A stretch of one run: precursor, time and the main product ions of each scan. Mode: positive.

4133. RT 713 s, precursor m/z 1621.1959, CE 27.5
MINOR: 112.800; 155.942; 230.859; 298.009
MAJOR: 146.983; 184.074; 427.679; 596.168; 603.543; 625.518; 626.524; 629.551; 651.532; 652.538; 653.554; 675.535; 749.514; 750.514; 776.532; 808.586; 809.589; 835.609

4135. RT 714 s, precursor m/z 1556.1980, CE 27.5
MINOR: 112.182; 120.650; 146.982; 182.050; 233.147; 255.530; 289.865
MAJOR: 184.074

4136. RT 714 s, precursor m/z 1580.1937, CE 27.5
MINOR: 136.732; 181.612; 198.090; 204.927; 225.864; 245.982; 254.571; 284.509; 298.254; 307.110; 323.478; 423.787; 496.664; 535.995; 629.558; 675.534; 676.543; 775.524; 799.535; 805.854; 834.608; 1244.443; 1466.691
MAJOR: 146.982; 184.074; 651.536; 709.517; 768.597

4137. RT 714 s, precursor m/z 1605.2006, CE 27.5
MINOR: 126.220; 147.522; 158.804
MAJOR: 146.982; 184.074; 325.510; 563.543; 673.914; 675.536; 676.536; 709.515; 799.523; 800.529

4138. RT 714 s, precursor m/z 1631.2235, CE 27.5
MINOR: 113.187; 113.532; 126.017; 146.982; 196.354; 352.863; 402.983; 614.534; 639.538; 651.531; 777.742
MAJOR: 184.074

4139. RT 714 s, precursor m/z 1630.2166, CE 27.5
MINOR: 113.983; 120.107; 134.457; 146.287; 146.982; 172.847; 194.911; 275.585; 431.605; 581.986; 636.521; 644.115; 651.531; 652.540; 757.524; 1137.562
MAJOR: 184.074

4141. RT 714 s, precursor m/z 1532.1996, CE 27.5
MINOR: 120.274; 164.458; 202.671; 208.363; 290.081; 405.584
MAJOR: 184.074

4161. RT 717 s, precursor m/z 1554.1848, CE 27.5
MAJOR: 117.071; 137.441; 146.982; 184.073; 201.797; 215.826; 327.809; 369.086; 422.465; 485.381; 555.842; 625.520; 634.504; 651.537; 683.505; 709.517; 749.515; 804.046; 808.582; 1180.724

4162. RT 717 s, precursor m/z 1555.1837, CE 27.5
MAJOR: 110.291; 142.975; 146.982; 174.629; 184.075; 224.811; 292.207; 368.443; 472.848; 625.522; 645.045; 651.530; 683.501; 768.590; 808.591; 835.593; 981.578; 1065.538

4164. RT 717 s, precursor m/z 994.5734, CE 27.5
MINOR: 70.985; 292.282; 348.287; 573.436; 742.112
MAJOR: 86.097; 91.953; 146.982; 675.534; 799.523; 858.591

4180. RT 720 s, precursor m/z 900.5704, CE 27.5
MINOR: 84.932; 224.994; 309.281; 326.083; 414.782; 492.373; 558.961; 609.250; 638.686; 736.840; 832.597
MAJOR: 86.097; 91.948; 91.955; 146.983; 649.520; 773.510

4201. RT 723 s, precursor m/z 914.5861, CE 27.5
MINOR: 89.060; 91.950; 94.067; 121.101; 184.074; 309.281; 355.321; 489.240; 520.375; 627.433; 641.549; 663.244; 846.598
MAJOR: 86.097; 146.982; 663.535; 787.528

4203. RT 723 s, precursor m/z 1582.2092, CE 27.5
MINOR: 116.317; 183.373; 201.082; 264.074; 298.636; 477.653; 652.541; 768.592; 1017.106
MAJOR: 146.982; 184.074; 709.522

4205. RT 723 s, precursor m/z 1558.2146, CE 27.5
MINOR: 202.738; 215.196; 232.356; 255.639; 410.141; 501.745; 744.878; 1455.013
MAJOR: 184.074

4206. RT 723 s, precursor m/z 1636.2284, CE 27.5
MINOR: 115.268; 117.624; 146.982; 163.645; 192.722; 269.937; 341.809; 487.050; 497.557; 532.128; 584.311
MAJOR: 184.074

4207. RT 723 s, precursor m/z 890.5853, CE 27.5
MINOR: 70.000; 91.955; 184.076; 286.855; 471.130; 543.855; 625.523; 639.778; 649.790; 749.504
MAJOR: 86.097; 91.949; 146.982; 617.551; 639.534; 763.526; 822.594

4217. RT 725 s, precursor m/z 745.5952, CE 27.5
MINOR: 86.097; 91.953; 125.001; 185.077; 604.534
MAJOR: 184.074

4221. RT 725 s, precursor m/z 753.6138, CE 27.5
MINOR: 86.097; 91.948; 91.954; 95.947; 101.858; 260.883; 357.141
MAJOR: 184.074

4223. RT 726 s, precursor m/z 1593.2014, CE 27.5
MAJOR: 114.937; 130.710; 146.981; 184.073; 190.510; 204.263; 251.303; 709.519; 710.518; 768.585; 826.509; 1000.610; 1089.948; 1428.250

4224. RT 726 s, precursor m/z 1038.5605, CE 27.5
MAJOR: 86.097; 91.951; 132.059; 146.983; 372.934; 560.544; 651.532; 775.523; 834.589

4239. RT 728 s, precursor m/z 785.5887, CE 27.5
MINOR: 60.087; 86.097; 91.950; 114.924; 185.077; 247.119; 622.461
MAJOR: 184.074

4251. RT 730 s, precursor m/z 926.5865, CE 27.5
MINOR: 71.883; 75.059; 91.950; 255.008; 653.548; 858.596
MAJOR: 86.097; 146.982; 675.534; 799.526

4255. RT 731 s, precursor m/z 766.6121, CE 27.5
MINOR: 57.026; 86.097; 91.953; 146.983; 341.931; 501.718
MAJOR: 184.074

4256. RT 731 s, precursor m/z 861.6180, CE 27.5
MINOR: 74.041; 86.097; 89.081; 91.949; 91.954; 99.082; 101.973; 146.983; 651.000; 678.548
MAJOR: 184.074

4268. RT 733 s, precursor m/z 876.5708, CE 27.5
MINOR: 60.901; 61.942; 63.905; 91.953; 268.042; 299.125; 465.239; 515.394; 583.108; 615.197; 661.892
MAJOR: 86.097; 146.982; 184.074; 603.536; 625.518; 749.511; 808.580

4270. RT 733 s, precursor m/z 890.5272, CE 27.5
MINOR: 77.064; 86.097; 167.980; 184.141; 240.248; 649.517; 763.523
MAJOR: 91.951; 146.982; 184.074; 639.529; 822.538

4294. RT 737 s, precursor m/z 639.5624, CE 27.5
MAJOR: 57.034; 57.070; 69.019; 71.055; 71.086; 85.102; 91.954; 126.839; 194.919; 196.247; 371.889; 437.223; 592.268

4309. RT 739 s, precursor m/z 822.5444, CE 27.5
MINOR: 67.055; 71.059; 71.086; 81.070; 91.951; 95.086; 109.102; 123.117; 125.001; 465.241; 617.552; 763.529
MAJOR: 86.097; 146.982; 184.074; 639.534

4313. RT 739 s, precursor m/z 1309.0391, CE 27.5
MINOR: 113.087; 143.932; 1071.306
MAJOR: 91.951; 665.517; 666.517

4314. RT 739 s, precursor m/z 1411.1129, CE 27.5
MAJOR: 146.982; 174.132; 323.314; 344.818; 344.950; 365.844; 441.673; 563.540; 615.885; 709.508; 768.586; 1368.379

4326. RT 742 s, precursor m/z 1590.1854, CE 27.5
MINOR: 146.982; 157.982; 228.911; 243.158; 265.064; 323.025; 341.101; 839.795; 851.206; 858.180; 863.325; 1169.786
MAJOR: 184.074

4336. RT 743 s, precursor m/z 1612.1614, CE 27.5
MINOR: 128.176; 136.598; 161.177; 283.498; 656.944
MAJOR: 146.982; 184.074; 655.567; 677.548; 678.556; 801.542; 861.621

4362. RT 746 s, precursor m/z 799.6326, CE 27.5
MINOR: 60.081; 86.097; 91.949; 91.955; 104.107; 125.000; 186.078; 187.081
MAJOR: 184.074; 185.078

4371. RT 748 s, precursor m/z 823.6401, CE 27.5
MINOR: 60.081; 67.055; 71.074; 71.086; 81.071; 83.086; 85.102; 87.100; 91.953; 95.086; 97.102; 109.102; 123.118; 147.986; 185.078; 188.009; 465.240; 466.245; 617.552; 618.556; 639.534; 640.430; 720.152; 764.532
MAJOR: 86.097; 146.982; 184.074; 640.538

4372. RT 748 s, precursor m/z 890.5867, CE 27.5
MINOR: 71.059; 71.073; 81.070; 91.953; 162.855; 194.083; 465.235; 639.434
MAJOR: 86.097; 146.982; 184.074; 617.551; 639.534; 763.527; 822.604

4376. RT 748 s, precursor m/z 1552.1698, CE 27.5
MINOR: 125.000; 139.273; 151.994; 159.852; 185.077; 241.838; 260.671; 384.423; 829.840; 1047.978; 1330.342
MAJOR: 184.074

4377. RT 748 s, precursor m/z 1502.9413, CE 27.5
MINOR: 126.055; 138.055; 162.269; 168.067; 168.084; 187.080; 227.965; 249.510; 283.284; 677.551
MAJOR: 144.066; 186.077; 204.087; 205.091; 264.269; 265.273

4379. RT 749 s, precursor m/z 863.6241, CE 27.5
MINOR: 91.956; 126.835; 147.986; 148.987; 185.077; 287.289; 520.279; 650.570; 658.574; 678.551
MAJOR: 86.097; 91.950; 146.982; 184.074; 679.558; 680.563

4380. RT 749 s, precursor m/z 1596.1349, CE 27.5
MINOR: 113.871; 133.571; 150.525; 251.900; 369.871; 436.520; 661.944; 796.521; 921.500
MAJOR: 146.982; 184.074; 617.555; 639.539; 640.541; 763.529; 822.606

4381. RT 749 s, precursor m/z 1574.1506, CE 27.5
MINOR: 114.430
MAJOR: 146.982; 179.842; 183.473; 184.074; 195.315; 200.124; 216.620; 236.535; 242.372; 254.222; 386.160; 617.549; 639.537; 640.541; 763.526; 961.954; 1197.801

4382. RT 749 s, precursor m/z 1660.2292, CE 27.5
MINOR: 119.010
MAJOR: 146.982; 199.239; 229.585; 639.537; 640.543; 642.430; 677.555; 678.553; 801.547; 822.592; 860.622

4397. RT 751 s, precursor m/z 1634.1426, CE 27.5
MINOR: 144.340; 218.268
MAJOR: 146.982; 184.074; 219.125; 326.582; 518.825; 596.534; 677.554

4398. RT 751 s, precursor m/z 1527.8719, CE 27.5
MINOR: 117.660; 136.360; 168.907; 200.482; 279.333; 352.060; 352.325; 371.035; 422.582; 667.871; 801.981
MAJOR: 1197.782; 1198.803

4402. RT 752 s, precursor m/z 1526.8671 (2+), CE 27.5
MINOR: 216.021; 247.027; 254.818; 278.385; 352.061; 731.498; 1289.004; 1508.870; 1908.870; 2118.542; 2146.908; 2394.579
MAJOR: 1197.800; 1526.864

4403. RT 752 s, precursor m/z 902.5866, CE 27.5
MINOR: 86.989; 162.974; 184.074; 312.975; 390.391
MAJOR: 86.097; 91.952; 146.982; 651.533; 775.526

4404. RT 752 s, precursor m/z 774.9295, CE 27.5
MINOR: 57.070; 81.070; 86.097; 91.952; 93.070; 95.086; 97.065; 109.101; 120.967; 145.998; 185.078; 186.078; 249.082; 257.785; 281.748; 294.047; 307.301; 352.061; 463.223; 633.522; 731.502
MAJOR: 164.009; 184.074

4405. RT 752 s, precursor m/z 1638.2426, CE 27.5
MINOR: 146.981; 151.149; 181.837; 184.151; 274.089; 306.508; 361.924; 374.441; 500.113; 503.494
MAJOR: 184.074; 1317.480; 1420.581

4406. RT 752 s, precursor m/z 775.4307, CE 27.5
MINOR: 67.055; 91.956; 145.999; 146.924; 146.982; 153.947; 186.080; 308.304; 463.227; 565.779
MAJOR: 91.950; 120.967; 164.009; 184.074; 185.077; 352.062; 634.523; 732.498

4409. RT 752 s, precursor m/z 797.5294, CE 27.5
MINOR: 60.081; 86.097; 91.950; 104.107; 125.000; 185.077
MAJOR: 184.074

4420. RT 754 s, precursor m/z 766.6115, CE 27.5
MINOR: 86.097; 91.950; 125.000
MAJOR: 184.074

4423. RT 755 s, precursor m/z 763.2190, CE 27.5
MINOR: 86.097; 91.058; 91.952; 167.056; 169.053; 185.078; 300.063; 301.061; 302.062; 361.026; 362.028
MAJOR: 184.074

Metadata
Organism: Mus musculus
Acquired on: Thermo Q Exactive Orbitrap
Medium: high-fat diet
Treatment: vehicle
Material: blood plasma
Run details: chromatography: Reversed phase; Thermo Acclaim C30 (150 x 2.1mm,3um); sample source: Plasma; diet: HFD
Study: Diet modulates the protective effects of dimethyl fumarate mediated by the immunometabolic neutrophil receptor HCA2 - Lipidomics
